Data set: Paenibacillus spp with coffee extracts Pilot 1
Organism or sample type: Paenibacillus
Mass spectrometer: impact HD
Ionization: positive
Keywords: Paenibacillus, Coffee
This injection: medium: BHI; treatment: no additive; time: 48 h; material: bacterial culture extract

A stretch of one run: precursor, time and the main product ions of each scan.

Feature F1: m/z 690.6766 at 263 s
70.025; 11 | 120.049; 29 | 183.124; 13 | 195.090; 21 | 211.123; 10 | 212.119; 15 | 217.062; 10 | 226.099; 27 | 229.135; 15 | 269.091; 21 | 278.135; 14 | 296.147; 14 | 314.122; 11 | 323.159; 19 | 331.149; 40 | 335.137; 9 | 363.167; 11 | 376.249; 12 | 380.164; 17 | 395.219; 14 | 397.156; 15 | 398.232; 15 | 428.207; 100 | 429.210; 25 | 485.235; 13 | 485.734; 9 | 526.266; 12 | 533.761; 9 | 579.279; 9 | 621.417; 25 | 623.811; 11 | 632.819; 9 | 673.342; 18 | 674.344; 9 | 682.350; 18 | 682.850; 14

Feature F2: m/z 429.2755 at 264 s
387.226; 12 | 388.230; 3 | 429.275; 100

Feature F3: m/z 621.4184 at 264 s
393.961; 1 | 413.968; 1 | 455.981; 1 | 475.990; 1 | 477.986; 1 | 540.003; 4 | 558.013; 1 | 621.418; 100

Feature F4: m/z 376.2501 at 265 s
110.038; 1 | 125.040; 4 | 126.024; 5 | 191.094; 2 | 208.123; 7 | 209.107; 27 | 210.110; 4 | 218.109; 12 | 219.094; 4 | 274.177; 2 | 275.160; 17 | 276.163; 4 | 292.187; 37 | 293.174; 19 | 294.175; 4 | 302.172; 41 | 303.176; 9 | 358.238; 3 | 376.250; 100

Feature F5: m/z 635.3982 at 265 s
563.375; 34 | 564.379; 9 | 565.379; 2 | 635.398; 100

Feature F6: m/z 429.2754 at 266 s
387.227; 12 | 388.230; 3 | 429.275; 100

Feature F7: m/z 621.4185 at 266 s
331.942; 1 | 376.249; 1 | 393.962; 1 | 413.970; 1 | 415.965; 1 | 455.982; 1 | 475.989; 1 | 477.985; 2 | 540.005; 4 | 558.015; 1 | 619.366; 1 | 621.418; 100

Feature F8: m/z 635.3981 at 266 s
563.375; 34 | 564.378; 9 | 565.380; 2 | 633.378; 1 | 635.398; 100

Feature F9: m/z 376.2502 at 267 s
70.025; 2 | 110.039; 3 | 120.049; 1 | 125.040; 7 | 126.025; 6 | 191.095; 2 | 208.124; 9 | 209.108; 29 | 210.110; 3 | 218.108; 11 | 219.095; 4 | 274.176; 1 | 275.160; 18 | 276.163; 4 | 292.188; 41 | 293.173; 21 | 294.174; 6 | 302.173; 42 | 303.176; 9 | 343.214; 1 | 358.240; 4 | 376.250; 100

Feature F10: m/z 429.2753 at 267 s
110.038; 1 | 387.227; 12 | 388.229; 3 | 429.275; 100

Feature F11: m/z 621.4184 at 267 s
244.110; 1 | 289.928; 1 | 331.942; 1 | 351.950; 1 | 393.962; 2 | 413.969; 1 | 415.964; 1 | 455.981; 2 | 475.988; 2 | 477.984; 3 | 540.003; 7 | 541.006; 1 | 558.015; 2 | 619.366; 7 | 621.418; 100

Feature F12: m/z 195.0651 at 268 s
83.023; 6 | 98.026; 3 | 109.006; 5 | 110.038; 25 | 123.012; 13 | 138.037; 100 | 139.040; 5 | 154.047; 3 | 195.065; 28

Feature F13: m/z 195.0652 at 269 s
83.023; 9 | 98.024; 4 | 109.007; 4 | 110.039; 29 | 123.012; 14 | 138.037; 100 | 139.040; 4 | 195.065; 25

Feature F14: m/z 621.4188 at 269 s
120.050; 1 | 125.960; 1 | 244.111; 2 | 269.920; 2 | 274.917; 1 | 287.934; 1 | 289.928; 3 | 290.913; 1 | 291.927; 1 | 309.937; 1 | 311.936; 1 | 329.945; 1 | 331.942; 4 | 333.938; 1 | 341.169; 2 | 351.948; 3 | 353.945; 2 | 371.960; 1 | 393.962; 7 | 395.959; 1 | 413.969; 4 | 415.965; 4 | 416.958; 1 | 455.982; 7 | 457.975; 2 | 475.989; 7 | 477.983; 12 | 478.984; 2 | 540.003; 30 | 541.004; 4 | 558.014; 10 | 559.018; 1 | 561.360; 1 | 586.344; 2 | 619.370; 21 | 621.418; 100

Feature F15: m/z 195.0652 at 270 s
83.023; 8 | 98.025; 3 | 109.006; 5 | 110.039; 29 | 123.012; 16 | 138.037; 100 | 139.041; 4 | 154.046; 4 | 195.065; 29

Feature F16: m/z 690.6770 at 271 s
70.025; 8 | 104.020; 8 | 120.049; 28 | 133.056; 8 | 195.090; 12 | 212.119; 13 | 217.061; 12 | 226.099; 25 | 229.135; 15 | 234.091; 11 | 235.098; 10 | 269.091; 19 | 278.135; 17 | 296.148; 14 | 314.124; 8 | 323.159; 27 | 331.149; 42 | 332.152; 8 | 363.169; 9 | 380.161; 15 | 395.220; 15 | 397.155; 12 | 428.207; 100 | 429.210; 26 | 437.186; 12 | 485.234; 16 | 526.268; 9 | 623.807; 10 | 624.309; 9 | 632.817; 10 | 673.346; 18 | 674.346; 9 | 682.352; 15 | 682.855; 10 | 688.398; 23 | 688.903; 14

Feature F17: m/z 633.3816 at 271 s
70.025; 2 | 110.040; 1 | 129.072; 2 | 133.056; 1 | 229.134; 1 | 437.188; 1 | 561.359; 37 | 562.362; 10 | 563.372; 7 | 564.377; 1 | 629.864; 2 | 630.376; 3 | 630.883; 2 | 631.393; 1 | 633.382; 100

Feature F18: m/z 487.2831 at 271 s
70.026; 5 | 72.042; 2 | 84.006; 2 | 84.043; 3 | 86.060; 3 | 110.038; 13 | 111.042; 2 | 116.039; 5 | 119.053; 2 | 120.050; 5 | 129.072; 8 | 130.038; 2 | 136.049; 2 | 155.060; 2 | 166.033; 2 | 183.126; 2 | 197.079; 2 | 199.086; 2 | 207.101; 2 | 217.110; 2 | 226.135; 2 | 229.135; 7 | 231.098; 2 | 235.099; 2 | 252.121; 2 | 269.091; 4 | 331.156; 2 | 363.166; 2 | 387.227; 3 | 389.203; 3 | 397.154; 2 | 429.276; 32 | 430.280; 6 | 431.286; 2 | 445.230; 6 | 487.282; 100

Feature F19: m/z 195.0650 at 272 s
83.023; 10 | 98.025; 4 | 109.007; 4 | 110.039; 30 | 123.012; 13 | 138.037; 100 | 139.040; 3 | 154.048; 3 | 195.065; 29

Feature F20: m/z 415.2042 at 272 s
70.026; 4 | 91.018; 6 | 107.052; 10 | 110.038; 8 | 119.054; 100 | 120.056; 12 | 129.071; 5 | 135.051; 15 | 154.132; 4 | 155.057; 6 | 210.201; 11 | 226.160; 5 | 299.217; 5

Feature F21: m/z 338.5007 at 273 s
70.025; 30 | 84.043; 16 | 86.059; 5 | 102.021; 6 | 110.039; 100 | 111.041; 7 | 115.053; 5 | 116.038; 9 | 120.050; 17 | 129.072; 26 | 130.056; 19 | 147.085; 33 | 155.066; 7 | 168.088; 7 | 182.086; 5 | 217.112; 14 | 218.119; 8 | 226.107; 8 | 226.136; 7 | 229.137; 6 | 231.105; 9 | 240.114; 9 | 244.147; 51 | 245.112; 7 | 245.149; 5 | 248.131; 5 | 249.113; 7 | 266.144; 15 | 274.141; 5 | 274.958; 7 | 292.972; 5 | 297.159; 8 | 313.175; 6 | 315.170; 7 | 317.151; 6 | 336.213; 5

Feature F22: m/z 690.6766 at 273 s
70.025; 9 | 120.049; 25 | 131.040; 35 | 133.057; 11 | 195.090; 15 | 212.119; 15 | 216.076; 13 | 226.098; 26 | 229.134; 13 | 235.099; 10 | 269.091; 23 | 278.134; 19 | 296.146; 13 | 314.122; 12 | 323.159; 28 | 331.149; 36 | 363.166; 11 | 377.211; 9 | 380.160; 17 | 395.220; 18 | 397.157; 18 | 428.206; 100 | 429.209; 20 | 437.187; 46 | 485.234; 13 | 485.736; 10 | 526.267; 10 | 573.313; 9 | 621.419; 26 | 623.808; 12 | 632.818; 11 | 673.344; 20 | 682.351; 19 | 682.853; 14 | 687.399; 10 | 688.407; 16

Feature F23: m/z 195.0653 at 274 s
83.023; 7 | 98.026; 3 | 109.007; 5 | 110.038; 30 | 120.997; 3 | 123.012; 18 | 138.037; 100 | 139.040; 5 | 154.047; 4 | 195.065; 26

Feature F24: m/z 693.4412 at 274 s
70.025; 1 | 120.050; 2 | 195.090; 2 | 212.118; 1 | 216.078; 1 | 217.062; 1 | 226.099; 2 | 234.090; 1 | 235.099; 1 | 269.089; 2 | 278.134; 2 | 296.146; 1 | 314.118; 1 | 323.159; 1 | 331.150; 3 | 363.168; 2 | 367.223; 1 | 380.160; 1 | 380.664; 1 | 395.219; 1 | 397.157; 1 | 428.207; 5 | 429.209; 1 | 437.186; 4 | 438.191; 1 | 485.235; 1 | 485.739; 1 | 526.265; 1 | 573.313; 1 | 621.418; 18 | 622.422; 5 | 623.424; 2 | 673.340; 1 | 691.364; 2 | 691.862; 1 | 693.441; 100

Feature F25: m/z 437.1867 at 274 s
70.025; 13 | 84.009; 3 | 84.045; 5 | 86.063; 4 | 102.021; 3 | 110.038; 19 | 111.040; 3 | 112.053; 3 | 116.039; 7 | 120.049; 6 | 129.071; 10 | 136.046; 6 | 138.040; 6 | 143.052; 3 | 155.061; 3 | 156.050; 4 | 159.066; 3 | 166.033; 3 | 167.094; 2 | 171.051; 4 | 175.096; 3 | 183.123; 4 | 195.066; 5 | 197.105; 3 | 205.075; 3 | 209.075; 3 | 211.124; 4 | 226.137; 2 | 227.087; 2 | 229.087; 3 | 231.103; 4 | 251.133; 2 | 297.162; 3 | 303.108; 5 | 349.151; 3 | 437.187; 100

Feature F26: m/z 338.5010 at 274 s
70.025; 25 | 84.043; 26 | 110.039; 100 | 110.065; 5 | 115.054; 6 | 120.050; 19 | 122.066; 7 | 129.072; 30 | 130.056; 24 | 147.085; 34 | 155.066; 7 | 167.090; 5 | 168.088; 6 | 182.085; 6 | 184.084; 7 | 203.108; 5 | 211.087; 5 | 217.114; 17 | 226.109; 7 | 226.135; 9 | 231.102; 9 | 235.107; 4 | 240.110; 12 | 244.147; 48 | 245.109; 5 | 245.149; 8 | 248.131; 12 | 249.113; 6 | 266.144; 15 | 292.969; 10 | 296.145; 6 | 297.156; 5 | 313.175; 9 | 315.173; 5 | 323.163; 5 | 336.214; 5

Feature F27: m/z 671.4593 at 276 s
103.042; 24 | 117.059; 25 | 131.041; 100 | 132.044; 7 | 133.055; 5 | 175.108; 14 | 189.088; 4 | 233.157; 5 | 281.194; 5 | 473.271; 4 | 668.393; 4 | 668.727; 3 | 669.347; 4 | 669.856; 3

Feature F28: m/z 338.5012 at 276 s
70.026; 20 | 71.029; 4 | 84.007; 4 | 84.044; 15 | 102.020; 4 | 104.020; 5 | 110.038; 100 | 111.042; 9 | 112.051; 4 | 120.050; 18 | 129.072; 34 | 130.056; 20 | 136.050; 5 | 138.037; 4 | 139.096; 9 | 147.084; 24 | 155.066; 5 | 181.110; 6 | 183.124; 5 | 184.086; 9 | 210.071; 4 | 217.111; 9 | 226.110; 8 | 226.135; 9 | 231.106; 10 | 240.110; 7 | 244.147; 41 | 245.110; 4 | 245.150; 8 | 248.136; 10 | 249.120; 7 | 266.144; 12 | 274.135; 5 | 292.973; 4 | 313.175; 7 | 315.170; 5

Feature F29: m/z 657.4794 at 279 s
70.025; 10 | 99.046; 12 | 110.039; 14 | 115.044; 20 | 117.059; 100 | 118.063; 7 | 120.049; 18 | 133.057; 9 | 147.048; 11 | 157.096; 18 | 171.089; 7 | 175.108; 40 | 183.126; 17 | 211.123; 16 | 218.072; 11 | 233.155; 14 | 235.101; 9 | 244.111; 65 | 245.105; 10 | 269.090; 11 | 278.135; 14 | 296.145; 9 | 303.168; 33 | 304.169; 8 | 331.163; 25 | 341.169; 50 | 342.171; 8 | 363.167; 14 | 380.159; 10 | 380.665; 7 | 395.222; 7 | 397.156; 15 | 654.336; 21 | 654.840; 17 | 655.274; 8 | 655.367; 75

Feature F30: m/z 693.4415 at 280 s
104.019; 2 | 110.038; 2 | 120.050; 7 | 183.126; 2 | 195.090; 4 | 216.077; 2 | 226.099; 5 | 234.089; 2 | 235.100; 3 | 266.108; 2 | 269.090; 6 | 278.134; 5 | 296.146; 4 | 314.123; 2 | 323.158; 3 | 331.148; 7 | 363.168; 4 | 367.225; 2 | 377.209; 2 | 380.160; 4 | 395.219; 4 | 397.155; 4 | 428.207; 13 | 429.210; 3 | 485.236; 3 | 526.268; 2 | 619.402; 7 | 621.419; 20 | 622.422; 7 | 623.427; 2 | 623.811; 2 | 673.342; 2 | 690.353; 2 | 691.367; 3 | 691.425; 32 | 693.441; 100

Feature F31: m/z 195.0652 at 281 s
83.023; 7 | 107.027; 49 | 108.034; 12 | 109.006; 3 | 109.042; 6 | 110.038; 30 | 123.012; 13 | 135.062; 9 | 136.070; 11 | 138.037; 100 | 139.040; 4 | 149.081; 3 | 150.087; 9 | 151.095; 32 | 152.098; 4 | 154.046; 4 | 178.121; 4 | 193.147; 11 | 195.065; 32

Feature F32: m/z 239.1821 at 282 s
67.015; 11 | 71.915; 5 | 79.015; 10 | 81.033; 33 | 83.010; 5 | 83.048; 15 | 91.018; 10 | 93.035; 17 | 95.050; 34 | 97.029; 8 | 98.941; 100 | 103.020; 5 | 106.038; 5 | 107.052; 21 | 109.068; 27 | 110.039; 25 | 116.954; 50 | 119.054; 11 | 121.069; 9 | 123.050; 7 | 123.084; 9 | 133.072; 12 | 134.967; 12 | 135.087; 10 | 139.973; 5 | 147.090; 11 | 152.981; 6 | 161.104; 6 | 203.156; 5 | 231.072; 5

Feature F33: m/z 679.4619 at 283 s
676.356; 5 | 676.865; 3 | 677.445; 96 | 679.461; 100

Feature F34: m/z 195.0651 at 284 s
80.012; 3 | 83.023; 7 | 95.025; 3 | 98.025; 4 | 107.027; 49 | 108.035; 42 | 109.007; 4 | 109.042; 11 | 110.038; 25 | 121.045; 6 | 123.012; 14 | 135.062; 19 | 136.070; 13 | 137.076; 3 | 138.037; 100 | 139.040; 4 | 149.080; 5 | 150.087; 26 | 151.096; 55 | 152.099; 7 | 154.045; 4 | 178.123; 7 | 193.147; 23 | 195.065; 28

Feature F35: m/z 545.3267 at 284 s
70.025; 2 | 84.044; 2 | 86.059; 1 | 89.024; 2 | 110.038; 3 | 116.039; 2 | 120.048; 2 | 127.056; 1 | 129.073; 2 | 131.041; 2 | 133.054; 2 | 136.045; 2 | 155.055; 4 | 171.055; 1 | 195.066; 1 | 217.111; 1 | 226.134; 1 | 235.098; 1 | 301.162; 2 | 313.151; 2 | 331.165; 6 | 389.206; 3 | 445.271; 2 | 447.252; 1 | 469.307; 1 | 483.297; 1 | 487.319; 26 | 488.325; 7 | 489.325; 1 | 503.276; 4 | 512.301; 7 | 512.804; 2 | 513.308; 2 | 542.328; 2 | 543.349; 1 | 545.327; 100

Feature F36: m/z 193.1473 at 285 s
80.012; 4 | 83.023; 3 | 95.025; 4 | 107.027; 27 | 108.035; 88 | 109.042; 15 | 110.038; 12 | 121.045; 6 | 123.012; 6 | 134.066; 4 | 135.062; 35 | 136.070; 20 | 137.077; 3 | 138.037; 40 | 149.080; 10 | 150.088; 53 | 151.096; 100 | 152.099; 6 | 178.122; 9 | 193.147; 49

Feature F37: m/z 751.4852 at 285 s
679.462; 11 | 680.465; 3 | 681.469; 1 | 749.396; 1 | 749.900; 1 | 751.484; 100

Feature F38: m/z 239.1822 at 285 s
79.015; 4 | 83.022; 6 | 93.035; 7 | 95.050; 9 | 98.941; 100 | 105.035; 8 | 110.040; 5 | 115.057; 5 | 116.954; 41 | 134.967; 16 | 152.977; 5 | 176.983; 4

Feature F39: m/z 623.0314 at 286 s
269.922; 4 | 289.928; 9 | 290.913; 4 | 291.924; 4 | 329.945; 4 | 331.942; 12 | 333.938; 4 | 351.950; 10 | 353.946; 5 | 393.961; 23 | 395.957; 4 | 413.970; 14 | 415.965; 14 | 455.982; 20 | 457.976; 7 | 475.988; 22 | 477.984; 37 | 540.003; 100 | 541.005; 11 | 558.014; 34 | 621.417; 43 | 623.031; 90

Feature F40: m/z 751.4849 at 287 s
679.461; 12 | 680.465; 4 | 681.470; 1 | 749.402; 1 | 749.902; 1 | 751.484; 100
